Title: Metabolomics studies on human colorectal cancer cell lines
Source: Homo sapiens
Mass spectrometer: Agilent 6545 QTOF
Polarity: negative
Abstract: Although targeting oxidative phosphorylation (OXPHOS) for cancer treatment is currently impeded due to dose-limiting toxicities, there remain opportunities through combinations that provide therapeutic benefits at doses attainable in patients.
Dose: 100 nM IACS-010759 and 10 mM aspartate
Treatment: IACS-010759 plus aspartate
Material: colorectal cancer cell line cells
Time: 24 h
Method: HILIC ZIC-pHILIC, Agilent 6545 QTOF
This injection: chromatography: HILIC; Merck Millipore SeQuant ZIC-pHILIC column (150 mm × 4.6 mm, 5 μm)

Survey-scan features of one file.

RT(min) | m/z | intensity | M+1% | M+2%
12.99 | 435.084 | 7.6e3 | - | -
12.99 | 429.154 | 3.1e3 | - | -
12.99 | 235.008 | 2.9e3 | - | -
12.99 | 320.895 | 2.1e3 | - | -
13.00 | 127.090 | 7.0e3 | - | -
13.01 | 560.900 | 7.8e3 | - | -
13.02 | 326.051 | 2.0e3 | - | -
13.03 | 225.083 | 4.1e3 | - | -
13.03 | 257.936 | 2.0e3 | - | -
13.04 | 225.064 | 7.8e3 | - | -
13.04 | 241.038 | 2.2e3 | - | -
13.05 | 120.053 | 4.9e3 | - | -
13.07 | 239.158 | 3.8e3 | - | -
13.07 | 154.054 | 2.3e3 | - | -
13.09 | 311.189 | 2.5e3 | - | -
13.09 | 247.457 | 2.4e3 | - | -
13.10 | 112.016 | 3.6e3 | - | -
13.11 | 192.050 | 8.3e3 | - | -
13.12 | 122.982 | 2.9e3 | - | -
13.12 | 108.020 | 2.7e3 | - | -
13.12 | 187.097 | 2.4e3 | - | -
13.13 | 330.979 | 5.1e3 | - | -
13.13 | 113.036 | 4.1e3 | - | -
13.14 | 293.176 | 3.8e3 | - | -
13.14 | 416.111 | 2.6e3 | - | -
13.16 | 365.998 | 5.4e3 | - | -
13.17 | 157.043 | 5.5e3 | - | -
13.17 | 418.099 | 3.3e3 | - | -
13.18 | 189.034 | 2.5e3 | - | -
13.20 | 784.149 | 3.1e3 | 48 | -
13.20 | 139.014 | 2.3e3 | - | -
13.21 | 247.448 | 2.5e3 | - | -
13.23 | 352.098 | 7.2e3 | - | -
13.25 | 152.030 | 3.0e3 | - | -
13.25 | 250.976 | 2.0e3 | - | -
13.26 | 325.205 | 2.1e3 | - | -
13.27 | 170.997 | 6.8e3 | - | -
13.30 | 366.021 | 2.6e3 | - | -
13.33 | 435.106 | 3.6e3 | - | -
13.33 | 336.898 | 3.2e3 | - | -
13.34 | 416.112 | 2.7e3 | - | -
13.35 | 283.078 | 2.3e3 | - | -
13.36 | 544.992 | 2.1e3 | - | -
13.36 | 373.081 | 2.0e3 | - | -
13.37 | 219.099 | 2.3e3 | - | -
13.38 | 174.958 | 4.4e3 | - | -
13.38 | 281.003 | 3.6e3 | - | -
13.38 | 235.972 | 3.1e3 | - | -
13.38 | 311.188 | 2.7e3 | - | -
13.38 | 232.083 | 2.4e3 | - | -
13.43 | 171.012 | 3.6e3 | - | -
13.44 | 603.987 | 2.5e3 | - | -
13.48 | 311.168 | 5.4e3 | - | -
13.48 | 120.053 | 4.8e3 | - | -
13.49 | 96.990 | 2.7e3 | - | -
13.51 | 180.034 | 3.4e3 | - | -
13.52 | 252.034 | 2.3e3 | - | -
13.53 | 352.098 | 8.1e3 | - | -
13.56 | 206.065 | 2.3e3 | - | -
13.56 | 379.931 | 2.2e3 | - | -
13.57 | 132.938 | 2.7e3 | - | -
13.57 | 243.062 | 2.0e3 | - | -
13.60 | 560.899 | 9.5e3 | - | -
13.62 | 122.968 | 5.3e3 | - | -
13.63 | 353.101 | 2.3e3 | - | -
13.64 | 313.930 | 7.6e3 | - | -
13.64 | 313.951 | 4.0e3 | - | -
13.64 | 258.940 | 3.2e3 | - | -
13.64 | 325.205 | 2.4e3 | - | -
13.64 | 146.082 | 2.3e3 | - | -
13.64 | 156.949 | 2.2e3 | - | -
13.64 | 208.935 | 2.1e3 | - | -
13.65 | 166.054 | 8.2e3 | - | -
13.65 | 294.903 | 2.2e3 | - | -
13.66 | 353.079 | 4.1e3 | - | -
13.66 | 418.098 | 2.4e3 | - | -
13.67 | 352.098 | 7.9e3 | - | -
13.67 | 411.089 | 2.3e3 | - | -
13.69 | 416.110 | 2.8e3 | - | -
13.70 | 444.996 | 3.0e3 | - | -
13.71 | 526.040 | 2.0e3 | - | -
13.73 | 435.105 | 2.9e3 | - | -
13.75 | 174.971 | 2.8e3 | - | -
13.75 | 78.968 | 2.1e3 | - | -
13.76 | 120.053 | 4.7e3 | - | -
13.76 | 174.957 | 4.4e3 | - | -
13.76 | 138.001 | 3.6e3 | - | -
13.76 | 292.891 | 3.4e3 | - | -
13.76 | 188.956 | 2.6e3 | - | -
13.83 | 560.899 | 9.7e3 | - | -
13.83 | 603.986 | 2.5e3 | - | -
13.83 | 293.196 | 2.0e3 | - | -
13.84 | 326.030 | 2.4e3 | - | -
13.87 | 235.006 | 2.2e3 | - | -
13.88 | 320.895 | 2.4e3 | - | -
13.90 | 394.998 | 4.8e3 | - | -
13.92 | 96.991 | 2.7e3 | - | -
13.92 | 244.906 | 2.3e3 | - | -
13.95 | 290.037 | 3.7e3 | - | -
13.95 | 255.151 | 2.6e3 | - | -
